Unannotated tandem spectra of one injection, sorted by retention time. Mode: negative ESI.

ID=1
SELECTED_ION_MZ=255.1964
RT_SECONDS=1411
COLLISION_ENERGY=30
- 255.2329 = 1000
- 255.2043 = 26

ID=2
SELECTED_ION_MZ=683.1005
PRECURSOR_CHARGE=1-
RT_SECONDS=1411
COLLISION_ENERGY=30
- 120.8196 = 1000
- 146.4326 = 915
- 178.3529 = 905
- 459.3517 = 899
- 96.4391 = 844
- 225.2281 = 810
- 353.1179 = 802

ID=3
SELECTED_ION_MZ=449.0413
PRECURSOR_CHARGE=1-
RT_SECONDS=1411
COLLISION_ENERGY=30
- 203.0331 = 1000
- 121.0297 = 497
- 141.0169 = 441
- 273.7635 = 167

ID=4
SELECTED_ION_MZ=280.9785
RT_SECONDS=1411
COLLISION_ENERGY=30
- 116.9722 = 1000
- 77.8202 = 399
- 94.6511 = 343
- 134.0251 = 336
- 55.7766 = 336
- 63.3547 = 317
- 61.1872 = 298

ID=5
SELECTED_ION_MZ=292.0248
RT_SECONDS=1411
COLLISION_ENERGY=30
- 61.9883 = 1000
- 248.2027 = 652
- 59.0138 = 398
- 193.1600 = 263

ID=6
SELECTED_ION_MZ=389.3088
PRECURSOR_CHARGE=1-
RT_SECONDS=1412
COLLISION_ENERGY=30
- 59.0139 = 1000

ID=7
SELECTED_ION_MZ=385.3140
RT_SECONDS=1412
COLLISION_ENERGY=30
- 385.3128 = 1000
- 369.2836 = 889

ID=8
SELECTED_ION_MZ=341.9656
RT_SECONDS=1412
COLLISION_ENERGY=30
- 112.9854 = 1000
- 210.6761 = 182
- 60.2955 = 160
- 55.9048 = 156

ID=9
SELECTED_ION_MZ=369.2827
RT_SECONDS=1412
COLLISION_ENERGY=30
- 369.2822 = 1000
- 59.0139 = 354
- 99.0089 = 350
- 146.9663 = 276
- 61.9885 = 259
- 141.0169 = 256
- 86.9491 = 177
- 227.9756 = 161

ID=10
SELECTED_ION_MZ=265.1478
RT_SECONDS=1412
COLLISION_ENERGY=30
- 121.0295 = 1000
- 265.1476 = 328
- 207.8686 = 92
- 144.0180 = 83

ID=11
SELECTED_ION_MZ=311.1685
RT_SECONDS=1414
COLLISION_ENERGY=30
- 311.1697 = 1000
- 223.2079 = 744
- 83.0251 = 242

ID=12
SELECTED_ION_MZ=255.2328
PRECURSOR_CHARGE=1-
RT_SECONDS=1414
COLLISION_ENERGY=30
- 255.2328 = 1000
- 255.1616 = 7
- 255.3030 = 6
- 255.2871 = 5

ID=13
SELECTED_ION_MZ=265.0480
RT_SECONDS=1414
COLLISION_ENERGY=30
- 121.0296 = 1000
- 105.1686 = 96
- 62.4413 = 95
- 92.0539 = 92

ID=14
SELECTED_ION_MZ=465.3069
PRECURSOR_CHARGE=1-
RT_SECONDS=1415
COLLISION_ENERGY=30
- 59.0138 = 1000
- 405.2877 = 415
- 61.9887 = 208
- 180.2020 = 141

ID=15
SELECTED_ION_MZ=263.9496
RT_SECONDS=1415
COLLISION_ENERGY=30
- 247.2673 = 1000
- 59.1267 = 959
- 54.6180 = 938
- 62.2464 = 925
- 55.0837 = 905
- 79.4178 = 817

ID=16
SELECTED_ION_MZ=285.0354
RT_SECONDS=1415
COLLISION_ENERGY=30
- 121.0293 = 1000
- 203.0327 = 309
- 59.0137 = 192
- 132.1471 = 47
- 114.9906 = 43
- 217.8308 = 42

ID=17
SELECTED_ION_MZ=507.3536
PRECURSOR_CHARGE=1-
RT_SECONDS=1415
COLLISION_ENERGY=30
- 59.0138 = 1000
- 303.7474 = 235
- 435.7444 = 226
- 187.8022 = 201

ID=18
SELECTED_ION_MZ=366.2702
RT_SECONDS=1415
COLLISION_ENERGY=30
- 121.0295 = 1000
- 203.0331 = 673
- 119.9472 = 631
- 284.2684 = 621
- 59.0140 = 162
- 96.9654 = 152

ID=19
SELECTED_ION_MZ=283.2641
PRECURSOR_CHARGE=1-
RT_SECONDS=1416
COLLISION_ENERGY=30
- 283.2642 = 1000
- 283.3465 = 7
- 283.1826 = 6

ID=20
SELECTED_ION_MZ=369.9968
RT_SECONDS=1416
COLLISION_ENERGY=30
- 59.0137 = 1000
- 141.0170 = 596
- 61.9880 = 420
- 99.0091 = 359

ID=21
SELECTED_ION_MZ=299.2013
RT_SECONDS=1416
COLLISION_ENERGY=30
- 299.2018 = 1000
- 59.0139 = 409
- 217.0040 = 260
- 163.9576 = 142
- 83.9607 = 134
- 94.9081 = 130

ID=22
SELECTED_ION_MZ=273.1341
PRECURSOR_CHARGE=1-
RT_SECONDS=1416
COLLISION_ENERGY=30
- 59.0138 = 1000
- 273.1381 = 906
- 187.9451 = 854
- 73.2579 = 703
- 226.4570 = 671
- 80.6938 = 637
- 82.2913 = 636
- 72.5287 = 633
- 59.4744 = 589

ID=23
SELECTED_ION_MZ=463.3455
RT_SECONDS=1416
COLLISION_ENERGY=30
- 283.2646 = 1000
- 59.0136 = 336
- 360.3393 = 143
- 61.9883 = 120

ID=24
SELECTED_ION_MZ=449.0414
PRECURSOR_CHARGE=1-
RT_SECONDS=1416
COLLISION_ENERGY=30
- 203.0330 = 1000
- 121.0299 = 603
- 141.0160 = 442
- 284.2654 = 219

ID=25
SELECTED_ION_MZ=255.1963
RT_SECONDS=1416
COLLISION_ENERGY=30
- 255.2328 = 1000
- 255.2044 = 24
- 255.1629 = 7

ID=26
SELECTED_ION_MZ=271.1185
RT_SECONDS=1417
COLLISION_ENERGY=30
- 165.8131 = 1000
- 211.9168 = 914
- 229.0037 = 877

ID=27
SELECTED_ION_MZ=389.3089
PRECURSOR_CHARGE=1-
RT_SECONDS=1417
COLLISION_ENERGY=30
- 59.0139 = 1000

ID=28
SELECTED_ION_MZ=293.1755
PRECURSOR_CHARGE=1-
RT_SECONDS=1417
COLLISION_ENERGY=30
- 193.1595 = 1000
- 249.1853 = 709
- 293.1780 = 709
- 61.9883 = 340
- 114.9282 = 129

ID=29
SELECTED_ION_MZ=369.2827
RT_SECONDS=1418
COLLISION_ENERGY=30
- 369.2827 = 1000
- 59.0138 = 628
- 206.0083 = 375
- 99.0089 = 375
- 61.9884 = 312
- 146.9662 = 275
- 141.0164 = 258

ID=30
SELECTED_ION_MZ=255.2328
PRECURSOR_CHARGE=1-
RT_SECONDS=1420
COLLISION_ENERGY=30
- 255.2329 = 1000
- 255.1618 = 7
- 255.3033 = 6

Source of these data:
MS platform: Thermo Orbitrap ID-X Tribrid
Sample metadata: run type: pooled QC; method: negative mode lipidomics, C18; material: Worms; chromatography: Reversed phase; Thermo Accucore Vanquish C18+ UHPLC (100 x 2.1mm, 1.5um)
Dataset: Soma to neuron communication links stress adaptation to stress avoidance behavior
